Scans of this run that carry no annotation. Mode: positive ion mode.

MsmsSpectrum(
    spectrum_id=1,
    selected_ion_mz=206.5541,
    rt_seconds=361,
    peaks=[(198.0162,7),(197.0096,79),(184.0063,8),(178.9994,44),(160.9877,23),(150.9824,19),(116.9992,11),(105.0334,100),(95.0469,9),(77.0395,11)]
)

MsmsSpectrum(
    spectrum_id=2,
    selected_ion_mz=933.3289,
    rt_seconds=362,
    peaks=[(638.2286,4),(637.2278,11),(622.2188,2),(621.2183,11),(620.2202,36),(619.2165,100),(469.0421,8)]
)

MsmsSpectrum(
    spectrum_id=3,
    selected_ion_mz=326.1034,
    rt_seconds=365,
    peaks=[(226.0593,4),(225.0611,13),(199.0423,13),(150.0611,7),(149.0580,100),(106.0353,7),(105.0331,78),(95.0531,4)]
)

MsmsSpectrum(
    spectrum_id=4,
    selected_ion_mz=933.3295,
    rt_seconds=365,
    peaks=[(669.3215,6),(638.2315,4),(637.2252,11),(621.2180,10),(620.2194,33),(619.2160,100),(469.0404,9),(373.2219,3)]
)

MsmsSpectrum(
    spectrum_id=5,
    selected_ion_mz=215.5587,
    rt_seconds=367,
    peaks=[(198.0111,7),(197.0086,95),(178.9993,78),(160.9902,22),(106.0467,9),(105.0344,100),(95.0474,8),(77.0387,6)]
)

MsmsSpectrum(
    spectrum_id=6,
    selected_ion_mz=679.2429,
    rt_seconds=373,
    peaks=[(677.4363,2),(367.1362,4),(366.1340,21),(365.1306,100),(338.1029,9),(337.1001,53)]
)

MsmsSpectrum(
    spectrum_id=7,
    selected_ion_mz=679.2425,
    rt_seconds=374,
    peaks=[(677.3886,3),(367.1342,2),(366.1339,16),(365.1308,100),(338.1027,9),(337.2295,4),(337.0992,49)]
)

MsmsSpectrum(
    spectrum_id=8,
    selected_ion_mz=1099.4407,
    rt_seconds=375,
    peaks=[(1099.4420,100),(1041.4349,4),(1040.4258,9),(1039.4243,16),(980.4113,3),(979.4056,5),(919.3682,3),(563.2809,2)]
)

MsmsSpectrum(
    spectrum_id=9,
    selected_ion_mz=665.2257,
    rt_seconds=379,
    peaks=[(373.2204,4),(371.2094,2),(369.1894,4),(353.1995,2),(353.1193,4),(352.1197,23),(351.1151,100),(338.1032,12),(337.0988,67)]
)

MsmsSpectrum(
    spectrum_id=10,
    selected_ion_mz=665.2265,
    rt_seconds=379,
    peaks=[(371.2046,3),(353.1209,4),(352.1192,23),(351.1151,100),(338.1032,14),(337.0994,75)]
)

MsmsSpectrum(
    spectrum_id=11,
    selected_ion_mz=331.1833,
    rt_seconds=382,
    peaks=[(331.1826,4),(215.0206,3),(214.9859,2),(197.0103,4),(163.0739,11),(150.0617,16),(149.0574,100),(119.0473,3),(106.0385,4),(105.0328,33)]
)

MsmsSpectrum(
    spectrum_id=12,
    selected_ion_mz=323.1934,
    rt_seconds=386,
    peaks=[(223.0741,3),(215.0186,5),(211.0713,9),(197.0069,4),(155.0069,12),(154.9294,3),(137.9999,3),(136.9987,100),(109.0050,14)]
)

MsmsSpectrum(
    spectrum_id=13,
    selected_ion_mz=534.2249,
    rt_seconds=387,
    peaks=[(532.3594,5),(531.3570,14),(351.1236,3),(347.1080,5),(337.0975,4),(261.1035,3),(194.0864,3),(193.0844,11),(150.0610,12),(149.0574,100),(113.0632,3),(105.0341,6)]
)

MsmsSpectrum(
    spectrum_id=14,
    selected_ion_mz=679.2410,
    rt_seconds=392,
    peaks=[(366.1335,14),(365.1302,63),(339.1038,2),(338.1028,20),(337.0997,100)]
)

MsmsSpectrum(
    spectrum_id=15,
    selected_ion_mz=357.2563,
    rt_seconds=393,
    peaks=[(357.2564,91),(355.2797,5),(164.0765,3),(163.0732,100),(149.0581,5),(106.0358,4),(105.0325,87)]
)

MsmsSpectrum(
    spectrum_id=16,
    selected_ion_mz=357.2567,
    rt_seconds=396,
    peaks=[(357.2551,44),(355.2715,5),(163.0730,100),(149.0595,5),(105.0323,72)]
)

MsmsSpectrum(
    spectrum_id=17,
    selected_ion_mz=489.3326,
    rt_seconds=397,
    peaks=[(489.3327,100),(487.3063,11),(437.1817,9),(419.1707,15),(401.1595,5),(149.0571,6),(105.0318,7)]
)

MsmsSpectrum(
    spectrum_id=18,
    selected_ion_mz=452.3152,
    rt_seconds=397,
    peaks=[(449.2426,17),(353.1868,8),(317.1913,34),(255.1568,8),(217.1064,15),(173.0776,10),(163.1305,31),(157.0849,24),(157.0535,8),(155.0672,100),(145.1206,31),(111.0429,13),(107.0685,12),(105.0334,11),(89.0571,12)]
)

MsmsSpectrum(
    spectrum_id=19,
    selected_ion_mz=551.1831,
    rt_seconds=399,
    peaks=[(193.0836,6),(150.0617,12),(149.0576,100),(105.0325,7)]
)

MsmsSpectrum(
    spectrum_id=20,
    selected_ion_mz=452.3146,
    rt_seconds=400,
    peaks=[(450.2560,22),(449.2650,22),(317.1858,42),(295.0674,49),(261.1328,32),(181.0381,22),(173.0810,41),(164.1356,22),(163.1281,40),(157.0847,51),(156.0701,40),(155.0699,100),(145.1223,52),(121.1001,20),(111.0424,26),(105.0310,45),(89.0599,26)]
)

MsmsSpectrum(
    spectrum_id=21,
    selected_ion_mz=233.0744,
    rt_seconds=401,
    peaks=[(216.0222,8),(215.0192,100),(198.0118,6),(197.0086,54),(178.9993,41),(160.9891,16),(116.9981,2),(106.0365,7),(105.0334,51),(95.0488,9),(77.0391,4),(56.9684,4)]
)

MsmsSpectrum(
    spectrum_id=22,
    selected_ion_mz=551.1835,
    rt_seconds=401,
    peaks=[(548.3680,4),(503.1346,2),(333.0899,10),(193.0853,7),(163.0716,8),(150.0605,11),(149.0578,100),(105.0337,12)]
)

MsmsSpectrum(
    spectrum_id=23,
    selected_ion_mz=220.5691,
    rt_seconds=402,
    peaks=[(219.0096,4),(215.0195,100),(212.9822,4),(201.0027,5),(199.0181,3),(198.0110,5),(197.0096,59),(187.0049,4),(178.9988,46),(168.9921,8),(164.9637,3),(160.9887,14),(151.9847,4),(150.9824,27),(135.0430,4),(106.0351,5),(105.0332,81),(95.0467,7),(77.0384,7),(56.9688,5)]
)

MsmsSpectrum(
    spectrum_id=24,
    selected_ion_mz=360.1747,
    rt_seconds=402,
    peaks=[(215.0192,11),(197.0086,7),(178.9982,4),(164.0766,10),(163.0727,100),(106.0354,7),(105.0325,88)]
)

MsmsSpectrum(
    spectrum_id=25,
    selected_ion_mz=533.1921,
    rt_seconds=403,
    peaks=[(522.1431,11),(521.1391,34),(505.1342,6),(504.1336,29),(503.1294,96),(400.1078,14),(399.1051,55),(382.0964,4),(381.0948,15),(363.1245,10),(362.1216,100),(359.0736,6),(301.1030,34),(240.0880,4),(215.0198,13),(197.0090,8),(178.9985,5),(164.0762,11),(163.0729,93),(149.0572,4),(106.0357,6),(105.0326,77)]
)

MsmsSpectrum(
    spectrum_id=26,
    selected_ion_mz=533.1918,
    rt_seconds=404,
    peaks=[(522.1436,11),(521.1396,31),(505.1353,7),(504.1324,29),(503.1300,83),(400.1104,13),(399.1049,56),(381.0954,16),(363.1250,10),(362.1216,84),(359.0747,4),(341.0650,4),(313.0885,5),(301.1042,29),(215.0194,15),(197.0090,8),(178.9988,5),(164.0754,11),(163.0728,100),(149.0566,4),(106.0359,7),(105.0323,85)]
)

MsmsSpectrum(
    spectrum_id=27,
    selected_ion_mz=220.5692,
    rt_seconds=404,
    peaks=[(216.0235,7),(215.0193,89),(209.0205,5),(197.0093,75),(180.0043,6),(178.9994,50),(168.9928,18),(160.9869,14),(151.9826,7),(150.9821,20),(148.9882,6),(106.0361,6),(105.0331,100),(95.0475,11),(77.0400,8)]
)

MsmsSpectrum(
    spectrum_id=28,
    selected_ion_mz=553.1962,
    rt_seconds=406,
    peaks=[(553.1949,100),(551.3162,2),(432.1631,3),(431.1615,11),(388.2998,2),(334.0941,4),(333.0892,18),(293.2106,1),(227.1174,1),(193.0813,2),(163.0685,3),(150.0611,3),(149.0563,34),(147.0766,1),(106.0496,6),(105.0333,4)]
)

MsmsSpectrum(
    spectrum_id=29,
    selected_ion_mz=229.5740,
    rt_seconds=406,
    peaks=[(217.0274,2),(216.0233,7),(215.0189,100),(211.0239,2),(198.0137,3),(197.0079,52),(196.9542,2),(178.9992,35),(163.0769,2),(160.9878,10),(116.9986,3),(112.9886,3),(106.0382,4),(105.0330,59),(95.0496,7),(77.0391,4)]
)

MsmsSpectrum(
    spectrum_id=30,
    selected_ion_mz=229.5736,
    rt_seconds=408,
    peaks=[(216.0256,8),(215.0188,100),(198.0155,5),(197.0089,65),(193.0132,3),(178.9990,39),(163.0719,3),(160.9874,17),(106.0407,4),(105.0328,70),(105.0096,4),(95.0484,9),(77.0403,5)]
)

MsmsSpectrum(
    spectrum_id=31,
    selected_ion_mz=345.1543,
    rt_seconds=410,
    peaks=[(164.0759,11),(163.0728,100),(106.0360,8),(105.0325,99)]
)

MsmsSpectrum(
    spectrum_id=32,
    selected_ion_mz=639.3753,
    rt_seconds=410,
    peaks=[(639.3688,100),(637.6943,27),(637.3635,31),(495.2525,5),(452.2280,3),(451.2261,8),(407.1976,6),(366.1400,3),(365.1335,6),(337.2016,4),(291.2283,9),(247.2034,11),(221.1363,3),(188.1006,4),(177.1095,14),(166.0869,9),(165.0874,4),(144.0767,9),(133.0849,16),(124.0810,4),(121.0639,3),(89.0598,10)]
)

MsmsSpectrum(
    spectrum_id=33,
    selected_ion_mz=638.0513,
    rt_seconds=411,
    peaks=[(636.3693,33),(495.2475,33),(451.2288,59),(407.2002,40),(366.1367,21),(365.1355,39),(355.2137,54),(338.2053,21),(337.2028,96),(291.2279,40),(247.2016,63),(221.1364,25),(199.0929,19),(188.1000,28),(177.1102,44),(166.0884,37),(165.0890,27),(144.0764,70),(133.0845,100),(124.0799,21),(121.0634,32),(89.0601,51)]
)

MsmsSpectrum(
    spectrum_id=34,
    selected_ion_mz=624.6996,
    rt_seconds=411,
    peaks=[(624.6920,12),(623.0255,20),(622.6874,4),(622.0226,100),(558.0131,4),(540.0011,10),(477.9839,4),(393.9682,2)]
)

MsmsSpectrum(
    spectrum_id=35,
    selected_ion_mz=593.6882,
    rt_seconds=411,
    peaks=[(539.2775,24),(495.2487,47),(452.2292,18),(451.2263,46),(407.1989,47),(291.2289,43),(247.2024,65),(221.1369,23),(210.1152,17),(188.0993,17),(177.1100,50),(166.0880,28),(165.0891,32),(147.0798,28),(144.0761,45),(133.0849,100),(124.0813,18),(121.0635,34),(89.0601,44)]
)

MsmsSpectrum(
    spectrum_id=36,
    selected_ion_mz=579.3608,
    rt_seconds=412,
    peaks=[(539.2810,19),(496.2640,17),(495.2555,23),(452.2358,20),(451.2327,50),(407.2049,52),(366.1432,19),(363.1823,14),(291.2329,29),(248.2097,15),(247.2064,51),(242.2868,24),(221.1387,16),(177.1131,50),(166.0919,27),(165.0919,19),(147.0802,15),(144.0774,37),(133.0876,100),(121.0658,31),(89.0614,52)]
)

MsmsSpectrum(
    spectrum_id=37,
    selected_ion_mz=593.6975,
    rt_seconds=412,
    peaks=[(569.3198,16),(496.2637,17),(495.2586,50),(452.2370,24),(451.2331,62),(407.2067,50),(291.2324,47),(247.2062,62),(221.1395,20),(188.1049,22),(177.1127,70),(166.0910,43),(165.0927,22),(147.0799,19),(144.0775,42),(133.0869,100),(131.0692,16),(124.0812,22),(121.0656,50),(102.0681,18),(89.0612,49),(80.0563,19)]
)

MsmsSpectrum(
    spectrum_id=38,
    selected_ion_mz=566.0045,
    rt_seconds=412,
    peaks=[(565.9993,100),(564.3293,44),(563.9935,65),(539.2868,4),(496.2623,4),(495.2589,7),(451.2316,11),(407.2078,10),(291.2337,6),(248.2102,4),(247.2060,12),(188.1032,4),(177.1134,12),(166.0912,6),(165.0918,5),(147.0799,4),(144.0789,7),(133.0868,19),(124.0806,5),(121.0648,11),(102.0697,4),(89.0610,14)]
)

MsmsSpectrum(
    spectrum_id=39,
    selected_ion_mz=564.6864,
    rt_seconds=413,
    peaks=[(562.4932,37),(562.4011,50),(561.4894,50),(561.4014,100),(539.2895,10),(495.2602,20),(451.2318,31),(407.2074,31),(291.2350,14),(247.2076,45),(177.1133,40),(166.0908,12),(165.0907,11),(147.0799,13),(144.0789,26),(133.0866,58),(124.0822,11),(121.0661,46),(89.0611,35)]
)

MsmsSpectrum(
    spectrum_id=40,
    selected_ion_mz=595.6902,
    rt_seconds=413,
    peaks=[(595.6857,100),(594.0143,18),(593.6797,40),(593.3450,41),(592.8551,3),(592.3506,5),(495.2566,5),(451.2270,6),(407.2072,11),(363.1778,4),(291.2328,6),(247.2067,10),(188.1051,5),(177.1133,10),(166.0926,4),(165.0923,4),(147.0809,5),(146.0941,4),(144.0784,6),(133.0866,18),(121.0664,8),(89.0614,8)]
)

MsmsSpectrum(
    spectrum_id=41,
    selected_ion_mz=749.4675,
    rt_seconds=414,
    peaks=[(749.4602,100),(747.4670,3),(746.9589,5),(746.4500,6),(495.2628,2),(451.2367,3),(407.2108,2),(291.2366,5),(248.2139,1),(247.2093,6),(221.1421,1),(188.1060,2),(177.1150,5),(166.0932,3),(165.0940,1),(147.0816,1),(144.0788,3),(133.0882,10),(124.0832,2),(121.0671,2),(102.0704,1),(89.0623,4)]
)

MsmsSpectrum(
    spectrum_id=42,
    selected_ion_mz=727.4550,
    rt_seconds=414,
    peaks=[(727.4470,100),(725.9490,1),(725.4468,3),(724.9434,6),(724.4398,7),(495.2647,2),(451.2371,2),(407.2100,2),(291.2361,4),(247.2094,7),(221.1410,1),(188.1068,2),(177.1153,5),(166.0935,3),(165.0931,2),(155.1020,1),(147.0831,1),(144.0795,3),(133.0884,8),(124.0833,2),(121.0677,2),(89.0627,3)]
)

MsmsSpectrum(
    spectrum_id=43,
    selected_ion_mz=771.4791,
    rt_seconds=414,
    peaks=[(771.4734,100),(769.4807,4),(768.9773,5),(768.4645,6),(495.2667,2),(451.2373,3),(407.2119,3),(292.2397,1),(291.2363,5),(247.2097,5),(221.1420,2),(188.1056,3),(177.1153,6),(166.0928,3),(165.0937,2),(147.0824,1),(146.0953,1),(144.0799,4),(133.0884,9),(124.0826,2),(121.0666,2),(89.0627,4)]
)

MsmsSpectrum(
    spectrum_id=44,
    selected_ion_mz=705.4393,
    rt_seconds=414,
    peaks=[(705.4332,62),(702.9274,4),(702.4236,5),(366.1449,19),(365.1420,100),(291.2363,3),(247.2094,3),(177.1151,3),(133.0885,5),(89.0619,2)]
)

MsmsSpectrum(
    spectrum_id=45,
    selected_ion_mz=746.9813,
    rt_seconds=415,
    peaks=[(495.2665,16),(451.2359,22),(407.2098,17),(292.2398,11),(291.2359,61),(248.2146,12),(247.2104,71),(221.1423,18),(210.1214,11),(188.1062,19),(177.1150,56),(175.0998,11),(166.0933,24),(165.0929,18),(155.1024,10),(147.0834,11),(144.0796,29),(133.0882,100),(124.0826,15),(121.0668,18),(102.0697,10),(89.0624,38)]
)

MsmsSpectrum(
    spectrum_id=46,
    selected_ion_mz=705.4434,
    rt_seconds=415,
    peaks=[(705.4379,100),(703.4321,3),(702.9335,5),(702.4289,7),(495.2673,2),(451.2407,2),(407.2136,2),(366.1482,9),(365.1440,51),(291.2386,4),(247.2108,5),(188.1074,1),(177.1161,4),(166.0950,2),(165.0946,1),(147.0847,1),(144.0805,3),(133.0894,7),(124.0841,1),(121.0684,2),(102.0710,1),(89.0633,4)]
)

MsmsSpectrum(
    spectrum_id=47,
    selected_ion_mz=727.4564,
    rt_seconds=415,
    peaks=[(727.4522,100),(725.4487,3),(724.9464,5),(724.4427,7),(495.2697,1),(451.2422,3),(407.2136,2),(292.2412,1),(291.2392,4),(248.2145,1),(247.2117,6),(210.1240,1),(188.1078,2),(177.1168,4),(166.0933,3),(165.0938,1),(147.0834,1),(144.0805,3),(133.0887,7),(124.0829,2),(121.0685,2),(89.0629,3)]
)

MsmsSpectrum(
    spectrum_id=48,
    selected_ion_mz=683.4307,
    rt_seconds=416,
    peaks=[(683.4246,100),(681.4222,3),(680.9185,6),(680.4150,8),(495.2685,2),(451.2382,2),(407.2125,2),(366.1487,3),(365.1443,3),(337.1134,1),(291.2390,3),(247.2118,5),(221.1443,1),(177.1163,4),(166.0945,2),(147.0849,1),(144.0803,2),(133.0892,7),(124.0835,2),(121.0681,2),(102.0710,1),(89.0631,3)]
)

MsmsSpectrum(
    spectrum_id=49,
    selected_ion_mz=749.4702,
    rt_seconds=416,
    peaks=[(749.4660,100),(747.4704,3),(746.9639,5),(746.4542,6),(495.2685,2),(451.2391,3),(407.2163,2),(291.2378,5),(248.2171,1),(247.2108,6),(221.1438,1),(210.1199,2),(188.1084,2),(177.1161,5),(166.0943,3),(165.0954,2),(147.0838,1),(146.0973,1),(144.0808,3),(133.0889,8),(121.0676,2),(89.0631,3)]
)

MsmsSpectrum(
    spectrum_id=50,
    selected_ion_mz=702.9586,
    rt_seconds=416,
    peaks=[(495.2689,15),(451.2403,20),(407.2149,18),(366.1486,9),(365.1452,100),(291.2385,37),(248.2148,10),(247.2111,53),(221.1449,11),(210.1224,8),(188.1070,14),(177.1162,37),(166.0941,18),(165.0944,12),(147.0834,13),(146.0976,11),(144.0805,21),(133.0891,67),(124.0842,10),(121.0678,17),(102.0707,8),(89.0625,25)]
)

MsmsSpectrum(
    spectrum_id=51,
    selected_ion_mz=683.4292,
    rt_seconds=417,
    peaks=[(683.4251,100),(681.4221,3),(680.9183,6),(680.4170,7),(495.2699,2),(451.2413,2),(407.2138,2),(366.1473,3),(365.1460,3),(337.1105,1),(291.2389,3),(247.2117,5),(188.1074,1),(177.1166,3),(166.0946,1),(165.0939,1),(147.0851,1),(144.0811,2),(133.0896,7),(124.0844,1),(121.0685,2),(89.0625,3)]
)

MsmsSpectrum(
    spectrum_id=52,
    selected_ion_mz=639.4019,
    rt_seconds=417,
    peaks=[(639.3973,100),(637.3909,3),(636.8904,6),(636.3892,9),(495.2709,1),(451.2400,2),(407.2134,2),(291.2386,2),(247.2115,5),(221.1427,1),(188.1075,1),(177.1167,3),(166.0953,2),(165.0942,2),(155.1022,1),(147.0844,1),(144.0806,2),(133.0890,6),(124.0845,1),(121.0673,2),(102.0707,1),(89.0628,3)]
)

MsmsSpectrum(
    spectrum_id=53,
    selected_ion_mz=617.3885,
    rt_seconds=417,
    peaks=[(617.3835,100),(615.3781,3),(614.8755,7),(614.3738,10),(558.0309,2),(540.0187,5),(478.0006,2),(476.0065,1),(451.2408,2),(407.2163,2),(291.2386,3),(247.2124,4),(177.1170,3),(166.0943,1),(165.0952,2),(147.0853,1),(144.0816,2),(133.0895,6),(124.0833,1),(121.0684,3),(102.0708,2),(89.0624,3)]
)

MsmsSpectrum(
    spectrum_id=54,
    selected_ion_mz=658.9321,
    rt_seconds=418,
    peaks=[(539.2947,12),(495.2682,26),(451.2418,28),(407.2129,28),(365.1458,18),(363.1836,12),(291.2385,51),(248.2152,17),(247.2114,76),(221.1445,15),(188.1077,20),(177.1165,61),(166.0943,25),(165.0946,19),(149.1001,11),(147.0846,23),(144.0806,31),(133.0900,100),(124.0835,18),(121.0688,42),(102.0710,14),(89.0629,52)]
)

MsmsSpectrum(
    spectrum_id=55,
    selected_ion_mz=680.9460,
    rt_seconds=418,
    peaks=[(495.2650,5),(451.2418,10),(407.2128,10),(366.1481,23),(365.1450,100),(363.1873,5),(338.1161,5),(337.1123,36),(291.2383,18),(247.2113,21),(188.1078,7),(177.1166,17),(166.0946,9),(165.0945,7),(147.0849,6),(144.0801,9),(133.0891,37),(124.0836,5),(121.0684,8),(102.0715,5),(89.0634,12),(87.0470,5)]
)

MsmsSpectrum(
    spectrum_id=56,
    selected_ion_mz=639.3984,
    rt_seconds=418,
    peaks=[(639.3959,100),(637.3881,3),(636.8870,6),(636.3873,9),(495.2659,1),(451.2384,1),(407.2138,2),(291.2383,2),(248.2130,1),(247.2108,4),(188.1089,1),(177.1162,3),(166.0932,2),(165.0963,1),(155.1030,1),(147.0838,1),(144.0799,2),(133.0894,6),(124.0834,1),(121.0680,2),(102.0704,1),(89.0627,3)]
)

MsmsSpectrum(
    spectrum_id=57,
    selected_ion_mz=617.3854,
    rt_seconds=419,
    peaks=[(617.3825,100),(615.3773,3),(614.8743,6),(614.3718,9),(558.0273,2),(540.0173,5),(495.2680,1),(477.9985,2),(476.0027,1),(455.9959,1),(451.2443,1),(407.2140,2),(319.2318,2),(291.2385,2),(247.2108,3),(177.1165,2),(166.0940,1),(165.0957,2),(144.0799,2),(133.0892,5),(121.0671,2),(89.0630,3)]
)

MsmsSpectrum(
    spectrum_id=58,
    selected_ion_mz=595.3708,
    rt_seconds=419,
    peaks=[(595.3688,100),(593.8666,1),(593.6899,1),(593.3614,3),(592.8633,6),(592.3603,10),(495.2715,1),(451.2407,2),(407.2135,2),(291.2365,3),(248.2139,1),(247.2115,3),(188.1055,1),(177.1162,3),(166.0952,2),(147.0838,2),(144.0802,2),(133.0896,5),(124.0827,1),(121.0671,3),(102.0701,1),(89.0631,2)]
)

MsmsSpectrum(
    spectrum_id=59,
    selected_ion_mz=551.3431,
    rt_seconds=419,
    peaks=[(551.3410,100),(549.8384,1),(549.6625,5),(549.3303,8),(548.8361,9),(548.3323,10),(495.2681,2),(452.2399,1),(451.2379,2),(407.2137,3),(363.1832,1),(291.2375,2),(247.2102,4),(177.1165,2),(166.0930,2),(165.0949,2),(147.0829,1),(144.0797,2),(133.0885,5),(121.0676,3),(102.0709,1),(89.0613,3)]
)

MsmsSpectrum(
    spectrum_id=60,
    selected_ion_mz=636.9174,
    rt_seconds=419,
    peaks=[(634.4388,15),(633.4315,22),(495.2671,20),(451.2389,37),(407.2120,29),(371.2164,14),(338.1149,20),(337.1118,68),(291.2386,53),(248.2151,18),(247.2100,88),(221.1411,13),(188.1068,21),(177.1160,53),(166.0936,25),(165.0932,19),(147.0834,20),(144.0801,33),(133.0890,100),(124.0841,21),(121.0671,42),(89.0633,50)]
)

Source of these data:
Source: Homo sapiens
Mass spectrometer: maXis
Preparation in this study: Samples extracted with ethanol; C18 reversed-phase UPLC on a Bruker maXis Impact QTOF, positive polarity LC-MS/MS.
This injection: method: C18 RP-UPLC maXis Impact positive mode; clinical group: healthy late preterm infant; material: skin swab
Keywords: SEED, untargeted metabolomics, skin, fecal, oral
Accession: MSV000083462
